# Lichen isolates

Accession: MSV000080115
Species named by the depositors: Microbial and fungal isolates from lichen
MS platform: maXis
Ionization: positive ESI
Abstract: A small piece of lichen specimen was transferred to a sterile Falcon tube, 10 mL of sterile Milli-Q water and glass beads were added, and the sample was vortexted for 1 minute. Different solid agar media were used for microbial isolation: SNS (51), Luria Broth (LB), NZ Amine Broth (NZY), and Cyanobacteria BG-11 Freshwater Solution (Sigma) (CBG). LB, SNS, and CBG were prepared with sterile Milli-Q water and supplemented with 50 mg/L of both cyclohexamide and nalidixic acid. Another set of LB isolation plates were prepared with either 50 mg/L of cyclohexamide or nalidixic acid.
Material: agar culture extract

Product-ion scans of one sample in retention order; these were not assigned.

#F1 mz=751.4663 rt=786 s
104.050	41
180.020	44
221.137	39
226.946	56
316.861	46
336.255	44
337.114	47
337.235	999
337.283	42
338.243	134
339.243	89
375.869	39
390.254	57
427.182	41
430.071	60
437.192	288
438.202	107
453.182	50
664.036	38
688.057	49
747.613	39

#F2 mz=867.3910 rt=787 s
325.331	30
397.796	32
437.191	47
453.166	999
454.171	278
455.170	180
456.173	43

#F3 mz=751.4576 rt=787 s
129.052	48
168.073	43
242.933	53
243.035	67
244.969	57
254.978	54
270.710	53
280.207	51
296.300	81
304.916	44
308.961	70
333.220	62
335.971	44
336.256	59
337.235	999
338.239	264
339.233	48
340.110	53
349.039	54
421.173	57
437.192	310
438.200	129
439.202	55
493.106	54
634.121	50
659.888	48
707.229	54
748.354	50

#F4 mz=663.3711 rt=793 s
259.074	690
260.085	521
337.233	619
367.009	535
398.948	563
403.185	788
424.042	521
437.191	845
438.201	831
499.780	999
501.305	633
553.681	521
571.293	802
613.759	577
620.438	563
625.675	492
649.353	492
661.449	507

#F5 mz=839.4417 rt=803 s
123.119	616
147.999	698
160.997	725
169.102	616
246.029	602
288.013	506
329.827	520
381.785	602
437.200	999
439.208	506
541.364	547
576.494	479
576.577	493
595.996	657
650.079	506
658.351	575
663.314	493
680.415	479
699.875	534
712.984	534
718.441	506
771.302	561
771.617	493
779.694	575
806.739	616
836.742	670

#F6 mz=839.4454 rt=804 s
229.147	577
240.174	563
332.101	675
350.263	506
364.037	858
374.304	619
430.926	647
486.995	605
494.349	506
543.639	506
575.498	661
579.250	521
585.108	704
596.836	577
606.351	549
616.434	647
633.720	549
691.523	549
743.635	759
772.319	591
776.590	999
779.893	521
798.562	535
827.307	450
836.523	563
836.569	492

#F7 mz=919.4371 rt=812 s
261.101	347
391.285	258
598.247	279
625.175	190
706.229	340
789.999	217
816.014	333
851.423	999
852.406	469
853.428	279
853.760	251
866.912	245
867.586	258
873.408	380
874.294	320
876.434	177
897.730	299
916.323	272
916.823	333

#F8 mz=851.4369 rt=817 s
250.177	67
292.234	55
316.174	61
362.736	62
370.713	46
422.379	47
426.870	47
436.206	78
437.193	999
438.192	252
439.201	150
494.938	54
527.711	65
636.259	69
737.677	70
762.379	50
765.174	62

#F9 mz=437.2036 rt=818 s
116.072	516
168.817	659
171.113	604
187.094	549
195.063	494
212.165	450
261.294	637
262.176	593
271.920	472
280.223	527
303.125	571
306.900	505
320.849	461
340.172	483
344.651	505
346.389	615
354.216	483
376.252	549
380.309	571
391.277	450
392.889	483
394.192	483
395.398	461
395.763	472
415.653	615
421.362	999
423.108	439
434.292	472

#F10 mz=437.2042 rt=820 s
142.022	500
145.098	589
153.049	602
173.069	730
173.174	589
229.089	589
233.150	576
243.134	576
268.123	576
296.834	500
303.101	576
337.099	666
338.104	564
338.310	576
339.152	691
339.193	615
341.212	666
356.215	730
357.204	512
389.724	538
399.652	653
401.764	755
413.420	615
416.209	666
420.222	576
421.364	999
433.831	538
435.291	525

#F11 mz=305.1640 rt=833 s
149.025	905
158.903	660
162.016	679
245.900	867
262.847	924
267.856	999
271.195	679
280.868	679
281.915	830
289.339	773
302.707	679
302.915	679

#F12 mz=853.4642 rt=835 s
129.988	425
226.948	287
324.094	425
365.116	509
419.052	425
437.194	611
438.192	999
442.995	407
675.041	342
691.365	472
757.309	537
793.037	398
805.822	388
810.773	370
845.058	500

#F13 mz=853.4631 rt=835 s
95.041	382
114.956	248
158.960	344
209.777	280
216.919	229
265.188	242
303.118	242
415.303	216
436.176	280
437.193	999
456.365	248
516.373	223
543.750	229
574.755	248
613.329	286
633.044	223
679.786	255
691.425	318
725.531	305
740.836	350
761.395	204
766.968	274
775.796	242
797.370	248
797.999	331
837.167	299
849.356	235
850.012	293

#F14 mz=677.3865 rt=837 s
204.874	854
226.953	936
250.945	999
305.904	811
327.885	916
367.116	854
386.908	811
399.139	729
445.117	854
451.840	936
515.336	708
536.037	791
548.285	770
577.149	832
658.448	811
662.591	936

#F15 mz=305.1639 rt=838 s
51.051	154
71.998	176
111.084	147
122.051	162
123.115	198
126.078	151
146.909	147
161.133	147
162.201	176
166.994	180
183.003	162
183.129	184
216.231	173
226.902	184
233.999	154
234.891	195
254.889	169
259.162	169
261.174	151
261.957	180
263.903	158
271.930	151
279.997	154
302.859	279
302.931	147
303.098	154
303.137	999
303.190	338

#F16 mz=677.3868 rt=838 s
238.929	846
283.712	881
319.228	592
337.136	762
452.216	677
516.333	609
540.886	626
569.623	609
585.327	728
589.241	643
602.426	728
608.587	999
630.833	660
660.343	626
661.044	609
674.509	779
675.662	677

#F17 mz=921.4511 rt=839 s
237.912	217
307.867	243
309.234	185
362.917	222
501.726	185
584.179	185
611.768	227
639.279	201
677.994	169
698.957	169
737.763	248
752.836	196
789.976	555
841.608	275
853.435	999
854.459	180
855.426	227
875.436	190
913.024	190

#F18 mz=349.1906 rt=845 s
100.861	753
160.126	507
183.175	507
212.078	608
220.865	507
221.928	536
234.096	680
242.886	680
251.156	999
281.906	768
285.852	521
290.097	594
306.912	652
326.218	869
343.679	565
347.164	623

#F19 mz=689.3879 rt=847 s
221.126	395
226.941	386
251.229	403
304.051	428
314.841	411
335.982	319
348.173	395
348.935	294
370.268	319
387.276	999
387.303	411
402.195	378
405.021	302
429.271	294
460.319	403
479.941	361
484.569	319
489.770	302
522.739	294
527.304	302
528.337	319
582.257	420
585.050	311
598.328	269
648.683	319
671.040	302
676.371	361

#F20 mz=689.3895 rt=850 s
189.097	725
217.107	677
371.238	693
385.012	758
387.033	661
388.272	854
401.477	725
413.308	758
438.199	806
490.256	790
491.985	838
500.030	693
504.754	709
506.163	838
517.615	661
573.779	806
574.198	758
580.664	677
586.029	661
597.323	677
598.779	661
617.305	758
621.643	758
637.811	661
648.958	741
652.685	999
669.057	693
687.618	774

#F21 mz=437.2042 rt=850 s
184.887	445
191.103	336
193.123	336
244.191	363
258.973	381
313.110	327
320.849	545
320.875	400
339.303	381
383.311	354
421.360	999
422.367	318

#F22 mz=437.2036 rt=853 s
99.062	790
107.968	641
121.091	686
169.161	522
232.868	582
266.028	537
283.954	656
289.931	522
291.085	776
301.212	626
301.966	820
318.234	567
325.762	522
337.110	671
345.205	552
357.351	626
357.956	522
374.235	552
374.416	552
381.279	671
383.325	850
385.051	611
386.141	999
393.229	552
422.364	641
423.235	686
423.358	671
428.665	611

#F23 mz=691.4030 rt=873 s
152.149	638
169.104	913
184.892	603
214.022	810
216.923	638
217.104	896
226.216	603
226.941	638
259.101	620
325.023	741
327.849	638
347.179	672
357.144	638
367.005	810
368.001	793
370.267	758
417.213	793
448.268	706
455.189	603
480.347	999
548.076	603
555.209	672
599.314	741
629.619	879
645.742	689
665.792	793
685.716	810
688.428	793

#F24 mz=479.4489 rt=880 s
78.046	443
126.108	289
146.016	352
185.892	296
189.925	303
195.139	366
206.209	366
228.087	366
265.704	345
277.233	380
290.016	338
311.236	366
321.316	859
349.229	373
358.261	303
377.066	317
390.168	338
397.225	373
421.360	310
422.355	352
425.141	380
432.129	296
442.308	331
460.430	394
461.431	999
462.393	338
462.435	324
477.428	591

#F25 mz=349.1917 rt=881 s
179.021	709
215.144	564
264.945	870
282.279	644
286.754	564
299.770	693
308.873	999
347.216	596
347.251	548

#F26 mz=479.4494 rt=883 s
113.079	296
140.962	296
205.116	259
227.214	284
268.192	265
281.077	302
291.112	302
298.277	296
299.867	247
320.172	265
321.326	327
322.349	302
329.228	284
349.929	302
352.252	253
356.715	315
362.877	253
403.362	265
407.261	247
412.272	259
421.350	284
422.360	265
431.096	278
437.047	253
442.246	247
461.424	999
461.474	284
462.428	814

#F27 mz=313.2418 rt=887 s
119.969	617
131.036	529
138.138	529
141.023	544
146.074	558
184.884	529
201.933	734
207.036	690
208.229	588
218.062	529
234.191	720
253.905	646
260.127	573
262.195	617
265.065	779
266.084	734
267.934	514
280.014	690
293.247	573
294.255	514
295.095	999
305.956	646
311.216	573
311.290	558

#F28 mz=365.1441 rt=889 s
184.882	719
226.944	666
269.211	648
274.286	683
294.078	999
307.226	613
324.231	648
325.275	806
338.132	648
341.360	736
345.117	648
357.167	841
362.240	859
363.259	876

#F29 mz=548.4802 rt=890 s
133.065	88
177.133	109
203.144	165
219.175	999
220.177	202
222.158	102
235.081	88
257.138	84
269.208	102
270.279	700
271.284	230
288.281	167
318.235	95
324.256	81
368.269	88
376.241	88
479.075	88
493.408	114
546.460	128

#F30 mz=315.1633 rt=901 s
129.084	259
138.091	270
148.043	270
165.157	243
172.010	442
189.011	215
195.113	248
209.020	232
227.754	221
267.065	204
267.097	204
272.961	298
294.716	243
295.088	188
297.267	215
313.096	999
313.224	243

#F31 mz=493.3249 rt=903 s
105.019	686
111.040	611
111.118	746
131.990	999
147.062	775
156.075	611
171.065	700
196.057	716
208.215	626
227.163	641
250.051	760
265.179	969
319.300	611
421.235	626
422.758	641
432.241	730
444.237	730
452.199	790
453.183	686
455.737	671
471.239	641
474.745	611
475.274	716
476.277	641
477.255	596
479.262	596
490.357	671
491.338	864

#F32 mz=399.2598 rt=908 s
98.989	40
101.095	81
119.085	72
128.956	46
141.985	63
143.012	67
148.014	46
163.075	42
167.066	42
171.794	42
183.130	44
194.164	53
199.073	623
200.077	73
213.097	45
243.095	63
246.914	48
263.131	45
285.876	48
299.163	999
300.163	102
307.878	45
311.110	42
332.276	50
351.055	41
357.065	41
365.307	43
397.322	42

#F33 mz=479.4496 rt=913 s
121.864	163
125.106	289
138.059	163
188.100	175
201.060	186
207.148	186
223.119	163
250.092	205
282.818	190
321.326	669
323.339	224
361.694	167
376.688	224
417.949	167
419.266	182
419.407	167
422.358	262
424.381	182
456.813	175
461.106	179
461.424	999
461.482	198
462.428	376
463.412	179
463.442	216
464.442	232
477.355	205
477.425	254

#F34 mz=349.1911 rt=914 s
153.044	584
157.124	584
184.903	404
188.031	393
205.133	471
208.097	483
213.073	505
213.137	460
216.068	584
263.205	415
276.193	449
281.915	404
288.155	471
300.039	584
308.916	494
318.167	471
331.266	382
332.253	415
347.232	999
347.259	561

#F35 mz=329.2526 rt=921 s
65.938	624
84.088	910
118.073	821
149.023	802
149.094	678
149.133	802
163.141	891
171.012	767
205.151	802
210.184	624
225.881	642
229.159	838
243.163	891
271.268	891
275.202	731
285.264	660
295.291	785
312.171	999

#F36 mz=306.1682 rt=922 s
110.031	571
118.890	777
125.967	761
135.116	793
140.115	666
146.122	713
149.021	618
163.148	698
167.033	603
183.952	793
185.914	793
189.160	603
205.136	999
207.171	571
219.988	603
223.096	666
256.172	841
258.311	571
271.255	809
275.837	841
289.256	539

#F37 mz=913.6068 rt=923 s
184.895	807
184.917	999
226.953	672
272.958	730
357.148	845
497.883	710
606.753	788
616.465	922
745.548	749
765.504	749
826.910	788
830.944	730
849.039	903
867.036	884
910.157	691

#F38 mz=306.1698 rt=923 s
45.996	288
107.087	519
127.853	432
137.127	423
149.029	999
163.145	576
167.032	346
167.074	461
181.037	365
193.081	403
194.158	394
223.009	605
247.051	413
257.840	538
286.290	480
304.243	374

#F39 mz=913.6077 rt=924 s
177.157	654
337.129	964
362.858	637
383.148	723
389.261	775
397.206	671
480.208	620
496.827	603
498.918	671
500.208	671
671.330	620
751.549	654
772.404	706
781.174	999
819.299	620
831.404	999
845.182	637
854.727	706
855.303	671
865.303	706
868.796	603
895.753	620

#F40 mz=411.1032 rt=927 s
138.136	746
166.927	788
173.213	577
205.801	943
207.163	690
228.187	591
240.884	591
243.825	634
254.283	718
257.228	634
263.315	577
271.717	661
273.321	634
274.019	605
278.192	999
292.194	676
307.219	591
320.105	704
341.301	661
351.331	704
368.896	704
369.401	690
390.181	690
396.013	816
402.719	873
404.318	859
408.962	676
409.393	676

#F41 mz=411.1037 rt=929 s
58.035	734
161.111	874
176.781	952
188.242	843
224.173	859
229.832	781
232.016	749
236.738	765
242.022	749
258.077	827
263.186	859
294.146	765
315.167	796
317.291	765
322.220	765
340.764	827
351.099	749
353.326	812
359.288	874
363.415	827
366.449	796
372.171	765
372.398	921
386.963	749
387.923	781
396.203	999
406.153	937
407.057	796

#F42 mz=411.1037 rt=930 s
123.119	704
145.051	835
147.001	803
151.147	704
163.067	770
174.215	803
175.038	737
193.170	917
203.870	901
249.821	803
251.728	868
275.146	950
284.145	950
317.284	721
322.277	868
323.195	999
334.907	704
342.320	852
344.751	835
351.162	704
353.692	950
364.026	786
371.165	982
375.141	721
380.076	835
385.832	737
390.715	770
402.938	901

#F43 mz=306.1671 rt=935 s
107.054	275
113.921	230
136.043	230
149.020	999
152.827	269
164.917	256
170.138	333
207.174	269
209.766	269
221.851	237
258.864	224
263.121	326
278.999	230
288.158	256
292.063	186
304.143	519

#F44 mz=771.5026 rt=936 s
113.054	487
144.082	525
184.884	562
226.954	637
283.183	474
301.142	699
301.216	474
335.312	450
347.161	575
430.905	437
490.780	437
643.221	474
672.362	625
691.665	500
704.702	999
716.182	525
767.985	562

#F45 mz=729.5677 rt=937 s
49.923	86
97.027	83
109.027	119
123.117	147
145.050	429
151.149	88
151.176	104
188.015	80
205.233	104
226.946	121
233.223	85
287.264	90
325.272	153
343.279	117
343.308	90
369.268	373
370.267	179
379.281	96
384.259	93
387.272	999
388.278	259
395.276	243
413.293	332
414.289	174
455.308	116
456.312	99
591.525	83
727.462	417

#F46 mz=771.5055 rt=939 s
158.965	754
170.115	679
184.071	660
226.955	717
294.217	848
297.236	999
301.130	698
367.142	679
381.147	717
395.284	660
423.235	754
507.270	867
519.749	660
526.254	754
526.783	980
603.057	754
637.414	698
645.494	698
654.073	848
659.403	829
702.928	867
704.950	980
726.536	735
727.405	792
769.080	603

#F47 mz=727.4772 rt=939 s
109.032	175
109.101	187
111.118	385
123.114	299
127.042	175
143.025	222
145.049	428
146.046	190
207.210	295
233.223	222
265.266	206
325.276	342
330.116	194
343.286	439
344.281	179
369.261	936
370.259	210
370.303	206
387.272	972
388.282	999
389.352	183
395.280	556
413.291	762
414.289	614
549.495	237
632.094	229
711.552	276
712.548	257

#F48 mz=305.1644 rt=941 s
145.101	125
149.024	999
149.137	135
150.024	261
156.959	166
160.812	132
175.956	146
178.127	200
186.112	179
187.118	142
203.824	132
214.945	142
219.156	122
223.158	179
224.259	122
228.966	119
239.234	135
252.727	129
263.906	254
273.728	176
282.012	142
285.878	152
299.901	119

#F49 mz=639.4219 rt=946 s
158.968	605
169.091	726
192.937	818
199.081	591
199.101	999
227.120	757
273.135	621
274.153	742
301.140	621
405.679	711
421.279	591
452.055	726
458.327	742
475.761	711
480.761	651
513.265	591
539.286	651
543.282	832
553.285	591
555.377	681
568.764	666
572.948	848
577.067	635
579.891	605
597.493	681
612.137	605
619.462	651
622.909	681

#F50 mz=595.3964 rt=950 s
128.163	250
155.066	255
165.088	244
173.083	255
183.104	286
206.135	286
218.085	260
238.176	244
243.120	265
252.888	244
308.824	260
329.852	286
351.949	244
381.194	255
413.910	271
418.425	250
427.438	307
469.227	255
475.738	260
498.730	291
507.583	333
509.268	999
510.285	375
524.173	271
576.489	255
583.997	291
592.448	255
593.510	297

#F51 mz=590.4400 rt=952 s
156.075	584
159.138	480
173.080	765
184.887	493
250.253	558
291.224	661
337.085	480
372.132	545
382.984	610
417.250	571
478.355	480
512.821	571
550.889	480
573.401	999
586.887	532
587.403	480
588.547	311
